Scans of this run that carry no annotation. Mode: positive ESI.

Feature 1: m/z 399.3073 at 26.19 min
strong (>30%): 399.3081
medium (5-30%): 72.0795 109.0485 118.0635 123.0812 145.0857 150.0923 165.1120 182.0860 194.1173 207.2071 216.1766 260.1300 265.1024 355.2142
weak (<5%): 81.0296 315.1516

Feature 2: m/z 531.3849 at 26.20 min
strong (>30%): 531.3871
medium (5-30%): 57.0691 158.9679 292.2001 306.2249 518.5953
weak (<5%): 62.9815 90.9767 134.0962 145.0894 196.1161 198.1250 225.1535 226.9510 248.1414 260.1291 262.1535 263.1708 284.2336 291.1128 348.1820 375.2944 378.3184 414.2693 420.3582 470.2729 529.4627 529.5533

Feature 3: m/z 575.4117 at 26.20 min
strong (>30%): 575.4105
medium (5-30%): 158.0940 184.9761 275.1234 573.4326
weak (<5%): 173.1043 190.9944 194.1080 198.1254 202.1549 204.0355 209.1133 219.0239 219.1082 223.1299 225.0586 252.1709 264.1718 267.1241 278.1888 280.2102 320.1466 350.2872 364.2076 377.3046 388.2494 460.3914 536.3758

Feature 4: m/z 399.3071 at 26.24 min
strong (>30%): 399.3067
medium (5-30%): 57.0690 81.0172 94.0247 102.1266 236.1292 372.3129
weak (<5%): 59.9894 80.0214 90.9743 95.0838 105.0469 150.0888 158.9654 171.1065 194.1190 198.1290 213.1289 217.0438 222.1174 225.1510 247.1129 263.0396 263.0850 267.1960 293.1379 338.1795 359.2364

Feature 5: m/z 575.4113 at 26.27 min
strong (>30%): 575.4109
medium (5-30%): 184.1114 200.1417 239.1682
weak (<5%): 125.0220 157.0863 171.1078 190.0704 212.1400 222.1315 223.1379 226.9574 240.1751 242.1859 255.1910 256.2108 263.1311 266.1895 278.1920 282.2180 299.0130 324.2676 370.0219 379.3195 432.3593 504.4575 518.4778 573.5204

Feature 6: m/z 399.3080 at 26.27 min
strong (>30%): 399.3079
medium (5-30%): 74.0955 81.0182 94.0264 108.0396 136.0729 165.1103 194.1159 210.1082
weak (<5%): 58.0642 95.0596 122.0603 158.9637 175.0146 200.0970 226.9499 286.3019 288.0935 312.1792

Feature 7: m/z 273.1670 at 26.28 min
strong (>30%): 273.1669
medium (5-30%): 120.0451 162.9939
weak (<5%): 62.9280 149.0848 160.0722 175.0628 186.0091 231.1364

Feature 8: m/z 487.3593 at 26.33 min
strong (>30%): 487.3608
medium (5-30%): 81.0192 165.1124 194.1136 350.2309
weak (<5%): 46.0352 78.9745 86.0945 89.0588 90.9771 134.1091 135.0787 135.0997 147.1162 150.0886 182.0963 217.1019 222.1227 250.1547 264.1658 274.1575 290.1958 290.2741 293.2068 303.1664 400.2966 414.3169 415.1425

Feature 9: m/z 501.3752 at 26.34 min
strong (>30%): 501.3759
medium (5-30%): 86.0598 90.9749 101.0695 102.1292 133.0881 163.1340 190.1635 213.1131 215.1023 227.9553 247.1289 255.1333 284.0596 290.1860 300.2018 301.2747 302.1875 330.3147 400.2963 426.3098 429.3286 430.3492
weak (<5%): 315.1798

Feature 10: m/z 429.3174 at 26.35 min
strong (>30%): 90.9769 158.9643 226.9526 429.3172
medium (5-30%): 90.9999 101.0726 102.1262 158.0952 272.1289 353.1930
weak (<5%): 85.1003 120.0823 131.0727 133.0863 156.9573 165.0899 193.0858 210.0889 227.0336 227.9672 261.1004 294.1764 295.1439 305.1121 311.1447 397.3849 412.3026

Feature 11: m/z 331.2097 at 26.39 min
strong (>30%): 331.2114
medium (5-30%): 98.9883 109.0995 116.0522 158.0932 159.1001 162.1274 171.1035 189.1257 197.0960 199.1186 205.1097 260.1442 261.1546 273.1642 299.1486 300.1686 302.1677 315.1880 316.2160
weak (<5%): 160.8574 262.1457 276.1724 282.1285

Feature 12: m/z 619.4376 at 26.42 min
strong (>30%): 619.4357
medium (5-30%): 57.0682 135.1025 174.1270 177.0485 184.1115 196.1109 211.1295 213.1432 217.0923 242.1926 266.1946 268.2060 280.2050 296.2361 298.2523 321.2269 350.2426 353.2970 381.3182 425.2986 437.2354 581.6083 617.5800
weak (<5%): 199.1406 224.1461 496.4916 502.2909

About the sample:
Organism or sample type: Pseudomonas aeruginosa
Acquired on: timsTOF Pro
This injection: method: reversed-phase C18 LC-MS, ESI positive, timsTOF Pro; extract: methanol; medium: LB medium; time: grown to OD600 about 2; material: bacterial cell pellet; strain: isolate ESP088
Data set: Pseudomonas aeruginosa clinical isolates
